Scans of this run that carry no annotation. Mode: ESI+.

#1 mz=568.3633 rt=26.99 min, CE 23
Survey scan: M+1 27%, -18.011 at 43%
**above 20% of base peak** 92.9647, 98.9850, 110.1450, 155.9981, 202.0889, 204.2340, 455.4277, 472.3602

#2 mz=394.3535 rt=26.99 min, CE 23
**above 20% of base peak** 70.4259, 91.7968, 108.6407, 119.0128, 152.5804, 206.4618, 304.5523, 324.5712, 363.7932

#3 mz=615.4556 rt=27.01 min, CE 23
**above 20% of base peak** 133.0855, 177.1119, 408.4982, 429.2418, 534.5425

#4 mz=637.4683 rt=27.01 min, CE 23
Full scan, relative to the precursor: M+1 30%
**above 20% of base peak** 133.0862, 264.1982, 359.4447, 386.3575

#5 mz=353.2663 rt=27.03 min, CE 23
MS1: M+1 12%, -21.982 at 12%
**above 20% of base peak** 353.2663
**below 20%** 93.9112, 102.0549, 150.0358, 150.0846, 183.1761

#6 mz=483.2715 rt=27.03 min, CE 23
**above 20% of base peak** 66.9177, 89.0597, 144.0460, 215.2729, 231.0220, 467.3567

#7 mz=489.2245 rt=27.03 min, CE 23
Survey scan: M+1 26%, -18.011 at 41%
**above 20% of base peak** 489.2251
**below 20%** 67.8854, 88.9784, 208.9349, 218.9705, 219.9461, 248.7858, 293.2265, 377.1873

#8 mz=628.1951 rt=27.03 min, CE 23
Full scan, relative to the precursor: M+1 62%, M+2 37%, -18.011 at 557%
**above 20% of base peak** 109.0245, 138.1126, 175.9701, 214.2501, 226.8826, 310.0347, 358.8252, 375.0633, 407.2581, 443.6944, 548.5292

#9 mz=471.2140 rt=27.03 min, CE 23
**above 20% of base peak** 471.2144
**below 20%** 61.0543, 61.9686, 89.9244, 144.8781, 148.1742, 162.9469, 257.9579

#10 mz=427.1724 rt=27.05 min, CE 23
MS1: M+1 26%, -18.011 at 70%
**above 20% of base peak** 427.1720
**below 20%** 62.9464, 99.9293, 189.9380, 287.9868, 353.2102

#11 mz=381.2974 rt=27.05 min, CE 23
**above 20% of base peak** 381.2976
**below 20%** 96.1335, 176.9771

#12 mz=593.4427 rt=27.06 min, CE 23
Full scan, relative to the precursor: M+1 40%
**above 20% of base peak** 129.1461, 139.1031, 139.5263, 141.2259, 151.7879, 153.5006, 177.8162, 223.7187

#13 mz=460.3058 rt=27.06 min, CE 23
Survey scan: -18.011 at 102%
**above 20% of base peak** 53.9028, 91.0078, 105.8727, 153.8110, 188.7976, 440.2681

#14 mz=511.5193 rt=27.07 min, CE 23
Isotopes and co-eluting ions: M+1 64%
**above 20% of base peak** 65.6403, 78.1486, 95.0020, 137.4311, 234.4466, 271.6319, 439.1956

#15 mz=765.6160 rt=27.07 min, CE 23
**above 20% of base peak** 184.0732, 765.6171
**below 20%** 86.8742, 374.3469, 375.3088, 401.2108, 537.7074, 608.1207, 637.4415, 686.3864

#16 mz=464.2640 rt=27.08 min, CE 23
**above 20% of base peak** 57.0385, 59.0890, 139.9618, 194.8041, 258.0189, 337.3971, 407.4762, 438.8587

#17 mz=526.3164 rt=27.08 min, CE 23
**above 20% of base peak** 65.0535, 101.0951, 134.8770, 138.1074, 282.3481, 327.2006, 386.6728

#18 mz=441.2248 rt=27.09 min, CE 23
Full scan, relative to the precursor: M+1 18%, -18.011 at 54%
**above 20% of base peak** 441.2245
**below 20%** 91.9134, 115.0526, 193.1586, 263.8900, 396.8721, 409.4272

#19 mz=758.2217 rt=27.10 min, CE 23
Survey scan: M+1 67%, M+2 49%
**above 20% of base peak** 239.0948, 281.0510, 299.0618, 355.0703, 359.0288, 415.0360, 429.0888, 503.1069
**below 20%** 80.9478, 91.0581, 103.9390, 149.0449, 167.0561, 184.0738, 221.0850, 225.0428, 295.1032, 341.0183

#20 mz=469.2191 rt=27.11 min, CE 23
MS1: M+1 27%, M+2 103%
**above 20% of base peak** 469.2189
**below 20%** 88.9661, 355.8860

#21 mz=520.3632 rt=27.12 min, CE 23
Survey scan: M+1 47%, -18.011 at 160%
**above 20% of base peak** 57.4049, 58.7875, 59.7275, 67.4113, 77.1976, 94.4916, 118.3415, 139.9317, 151.7909, 160.2757, 161.0038, 161.7917, 231.3937, 255.3835, 263.9232, 309.5792

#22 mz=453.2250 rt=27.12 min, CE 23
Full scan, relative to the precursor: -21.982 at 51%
**above 20% of base peak** 453.2242
**below 20%** 57.0645, 69.9793, 80.9701, 93.8623, 159.8881, 244.2748, 324.7891, 348.7483

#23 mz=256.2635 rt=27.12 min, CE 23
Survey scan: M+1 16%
**above 20% of base peak** 256.2632

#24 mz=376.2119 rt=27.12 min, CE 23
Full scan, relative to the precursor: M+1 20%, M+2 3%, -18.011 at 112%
**above 20% of base peak** 64.9540, 66.0253, 122.0424, 167.8488, 296.8752

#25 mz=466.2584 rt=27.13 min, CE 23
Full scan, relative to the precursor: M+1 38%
**above 20% of base peak** 93.8895, 247.2199, 265.7809, 405.9747

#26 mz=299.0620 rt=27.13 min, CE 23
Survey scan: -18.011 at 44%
**above 20% of base peak** 50.9878, 75.0217, 225.1276, 299.0620

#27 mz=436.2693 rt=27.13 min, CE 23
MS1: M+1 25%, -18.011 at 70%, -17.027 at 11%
**above 20% of base peak** 58.7776, 89.4768, 112.3424, 136.8754, 144.5324, 180.6962, 224.4695, 227.8363

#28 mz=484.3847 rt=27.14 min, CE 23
**above 20% of base peak** 52.9808, 84.0751, 108.0892, 133.0858, 138.8688, 190.2255, 192.2097, 335.9287, 343.7051, 344.9364, 368.8110, 467.3553

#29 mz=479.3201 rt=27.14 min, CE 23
**above 20% of base peak** 57.0191, 83.9019, 117.8420, 151.8954, 245.2367, 321.6581, 401.7784

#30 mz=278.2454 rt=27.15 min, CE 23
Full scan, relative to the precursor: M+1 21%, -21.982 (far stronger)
**above 20% of base peak** 149.0234, 278.2456
**below 20%** 61.9036, 73.9817, 121.0511, 144.1792, 252.9245

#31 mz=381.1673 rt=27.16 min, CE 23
**above 20% of base peak** 381.1672
**below 20%** 154.8329, 231.8212, 235.2907, 258.7872, 295.7471

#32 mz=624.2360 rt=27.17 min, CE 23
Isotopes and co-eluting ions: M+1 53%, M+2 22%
**above 20% of base peak** 239.0947, 295.1031, 296.1610, 307.8708, 311.0189, 391.8136

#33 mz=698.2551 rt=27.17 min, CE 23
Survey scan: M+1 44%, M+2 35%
**above 20% of base peak** 83.0462, 88.9781, 97.0741, 202.0890, 225.0421, 239.0949, 241.9211, 256.0295, 295.1024, 346.2723, 369.1228, 448.8554, 548.4840

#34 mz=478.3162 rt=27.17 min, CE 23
**above 20% of base peak** 52.0593, 100.0502, 156.0854, 337.3072, 370.0569, 387.2932, 442.5120

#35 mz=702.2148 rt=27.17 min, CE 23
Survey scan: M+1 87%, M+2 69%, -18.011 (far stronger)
**above 20% of base peak** 221.1798, 223.0642, 305.6966, 339.8701, 426.4651

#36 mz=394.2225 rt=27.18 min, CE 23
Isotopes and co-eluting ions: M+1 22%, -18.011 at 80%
**above 20% of base peak** 68.0269, 100.8648, 141.1390, 266.9477, 344.3291

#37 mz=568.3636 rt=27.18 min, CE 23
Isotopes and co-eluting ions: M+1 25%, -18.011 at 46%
**above 20% of base peak** 88.8508, 113.5213, 127.9181, 177.7137, 255.4063, 270.9780, 384.9267, 452.6296

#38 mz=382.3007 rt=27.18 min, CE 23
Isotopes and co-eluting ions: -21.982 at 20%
**above 20% of base peak** 382.3008
**below 20%** 103.9428, 242.2517, 324.6883

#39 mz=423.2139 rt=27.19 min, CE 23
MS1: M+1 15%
**above 20% of base peak** 423.2140
**below 20%** 264.2451, 267.1996, 296.1992

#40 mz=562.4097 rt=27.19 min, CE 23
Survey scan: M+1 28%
**above 20% of base peak** 63.4911, 79.5368, 133.5886, 231.2843

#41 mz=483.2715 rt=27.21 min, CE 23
**above 20% of base peak** 63.9629, 128.9792, 131.1060, 133.0863, 181.7906, 217.8439, 218.9245, 270.0084, 399.1774, 428.2892, 457.8877, 457.9332, 467.3585

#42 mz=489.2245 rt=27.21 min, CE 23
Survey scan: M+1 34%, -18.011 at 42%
**above 20% of base peak** 489.2251
**below 20%** 148.9762, 179.1122, 181.2086, 278.0922, 383.2909, 429.0567

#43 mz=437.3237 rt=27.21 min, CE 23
**above 20% of base peak** 437.3234
**below 20%** 59.9580, 81.0813, 301.2119

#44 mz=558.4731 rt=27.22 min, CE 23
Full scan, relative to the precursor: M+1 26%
**above 20% of base peak** 93.8980, 250.2949, 284.7563, 320.9177, 456.8506, 532.3519

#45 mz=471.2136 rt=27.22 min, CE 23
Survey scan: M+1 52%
**above 20% of base peak** 471.2138
**below 20%** 60.9576, 90.8765, 153.1547, 155.9689, 335.3347, 372.2199, 444.3948

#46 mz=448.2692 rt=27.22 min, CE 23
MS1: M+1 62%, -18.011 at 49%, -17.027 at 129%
**above 20% of base peak** 50.0679, 65.9603, 263.9960, 430.1501

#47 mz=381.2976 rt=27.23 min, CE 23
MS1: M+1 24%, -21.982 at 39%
**above 20% of base peak** 381.2974
**below 20%** 137.0086, 143.1249, 271.2665, 369.2929, 375.9030

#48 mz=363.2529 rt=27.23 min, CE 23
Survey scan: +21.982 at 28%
**above 20% of base peak** 60.9019, 73.9142, 88.9780, 90.9431, 233.0544, 245.1726

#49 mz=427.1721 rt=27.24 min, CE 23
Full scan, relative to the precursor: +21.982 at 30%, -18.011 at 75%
**above 20% of base peak** 427.1722
**below 20%** 78.0244, 361.7627, 371.2211, 406.3570

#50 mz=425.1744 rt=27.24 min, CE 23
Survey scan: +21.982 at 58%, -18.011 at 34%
**above 20% of base peak** 425.1746
**below 20%** 54.9871, 89.0887, 192.8592, 235.1081, 407.2950, 418.9520

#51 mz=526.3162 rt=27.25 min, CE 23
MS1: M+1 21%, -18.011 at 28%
**above 20% of base peak** 93.8785, 124.9993, 203.8916, 212.8624, 324.7696, 327.2021

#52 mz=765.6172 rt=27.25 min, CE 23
**above 20% of base peak** 184.0732, 765.6183
**below 20%** 103.0187, 164.1596, 329.9322, 508.7642

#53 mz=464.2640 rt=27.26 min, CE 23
**above 20% of base peak** 66.9083, 77.0633, 142.1219, 183.1565, 202.7771, 224.0195, 242.8012, 275.1202, 379.3170, 426.8549, 457.2834

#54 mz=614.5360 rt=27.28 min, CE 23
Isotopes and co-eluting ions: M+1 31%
**above 20% of base peak** 69.9329, 226.1188, 259.1859, 347.0536, 357.0692, 359.0633, 375.3843, 415.2552

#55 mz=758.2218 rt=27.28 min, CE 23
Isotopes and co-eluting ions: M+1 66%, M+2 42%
**above 20% of base peak** 281.0510, 299.0616, 355.0703, 359.0286, 415.0367, 429.0887, 503.1070
**below 20%** 149.0450, 167.0552, 184.0734, 221.0845, 225.0433, 239.0952, 295.1045, 341.0173, 475.0039, 624.6248, 758.2256

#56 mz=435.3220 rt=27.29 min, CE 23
**above 20% of base peak** 58.9049, 203.8089, 209.8102

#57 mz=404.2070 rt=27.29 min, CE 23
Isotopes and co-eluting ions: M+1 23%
**above 20% of base peak** 101.1104, 125.1109, 127.0330, 336.8215

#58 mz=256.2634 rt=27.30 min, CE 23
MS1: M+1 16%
**above 20% of base peak** 256.2634

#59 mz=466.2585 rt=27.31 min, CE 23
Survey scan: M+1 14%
**above 20% of base peak** 94.0531, 114.0319, 115.0578, 115.0829, 138.9975, 152.0880, 229.2012, 326.9138, 404.3677

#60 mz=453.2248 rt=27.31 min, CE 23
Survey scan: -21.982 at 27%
**above 20% of base peak** 453.2243
**below 20%** 59.0822, 87.8979, 202.0658, 264.8080, 274.1576, 352.3416, 444.3847

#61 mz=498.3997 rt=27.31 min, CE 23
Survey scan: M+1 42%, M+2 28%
**above 20% of base peak** 191.7822, 225.9852, 431.1708, 481.3763

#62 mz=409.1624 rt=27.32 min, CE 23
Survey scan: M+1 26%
**above 20% of base peak** 409.1619
**below 20%** 193.8449, 206.0231, 212.2501, 280.0686, 332.3721, 369.1732, 372.0796

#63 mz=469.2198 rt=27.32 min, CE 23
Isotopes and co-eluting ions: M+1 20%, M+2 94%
**above 20% of base peak** 469.2200
**below 20%** 67.0642, 88.9782, 92.1191, 253.9617, 329.8718, 395.2303, 406.1927, 450.8365

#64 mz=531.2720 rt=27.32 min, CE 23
**above 20% of base peak** 531.2717
**below 20%** 73.9400, 84.0909, 85.9842, 91.9033, 127.1030, 202.0655, 202.8674, 327.1988, 332.2515, 436.1747, 469.5107, 495.2004

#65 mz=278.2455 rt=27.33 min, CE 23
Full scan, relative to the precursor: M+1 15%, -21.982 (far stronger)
**above 20% of base peak** 57.9876, 134.1638, 149.0234, 255.9775, 278.2452
**below 20%** 106.9264

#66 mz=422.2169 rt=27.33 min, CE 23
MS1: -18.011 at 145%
**above 20% of base peak** 50.4423, 53.6830, 61.8042, 66.2458, 69.5068, 71.5974, 81.5611, 84.4903, 94.6717, 103.7888, 114.9633, 120.6303, 156.7626, 160.4535, 170.6422, 187.4713, 283.8471, 357.6423

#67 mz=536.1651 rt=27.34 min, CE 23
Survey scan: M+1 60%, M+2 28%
**above 20% of base peak** 160.9669, 281.0512, 299.0616, 415.0373, 452.8660, 503.1063

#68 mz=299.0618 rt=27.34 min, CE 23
**above 20% of base peak** 85.0705, 205.1643, 225.1272, 299.0613

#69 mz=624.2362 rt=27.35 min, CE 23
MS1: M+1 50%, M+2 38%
**above 20% of base peak** 72.9163, 110.0417, 136.0998, 138.8730, 181.1954, 227.9400, 290.8327, 485.4447, 523.8250, 571.2169

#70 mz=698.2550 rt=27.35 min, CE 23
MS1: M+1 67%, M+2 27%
**above 20% of base peak** 80.9673, 88.9782, 223.2617, 239.0946, 295.1026, 299.0613, 299.1191, 359.0210, 369.1227, 633.5997

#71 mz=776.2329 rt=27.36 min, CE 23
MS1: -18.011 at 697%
**above 20% of base peak** 107.9668, 299.0620, 355.0701, 429.0893, 591.5334
**below 20%** 103.9429, 153.1812, 154.0032, 169.1778, 195.0717, 207.9986, 256.7988, 274.9484

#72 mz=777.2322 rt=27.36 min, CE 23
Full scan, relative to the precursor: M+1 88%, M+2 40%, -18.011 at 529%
**above 20% of base peak** 163.9791, 184.0733, 430.0899, 446.1167, 591.5322, 592.5396

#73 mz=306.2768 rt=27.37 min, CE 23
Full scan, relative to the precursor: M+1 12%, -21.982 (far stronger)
**above 20% of base peak** 306.2763
**below 20%** 52.9330, 73.0984, 181.0998

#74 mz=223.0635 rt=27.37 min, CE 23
**above 20% of base peak** 223.0633
**below 20%** 51.9644, 54.9479, 81.9959, 100.1288, 139.8854

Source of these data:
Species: Homo sapiens
Instrument: Thermo Orbitrap Exploris 240
Study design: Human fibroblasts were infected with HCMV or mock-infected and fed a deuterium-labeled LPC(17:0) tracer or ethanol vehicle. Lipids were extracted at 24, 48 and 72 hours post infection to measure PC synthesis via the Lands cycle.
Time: 72 hours post infection
Strain: HFF-hTERT fibroblasts
Material: cultured fibroblast cells
Treatment: HCMV infection (TB40/E-GFP)
Study: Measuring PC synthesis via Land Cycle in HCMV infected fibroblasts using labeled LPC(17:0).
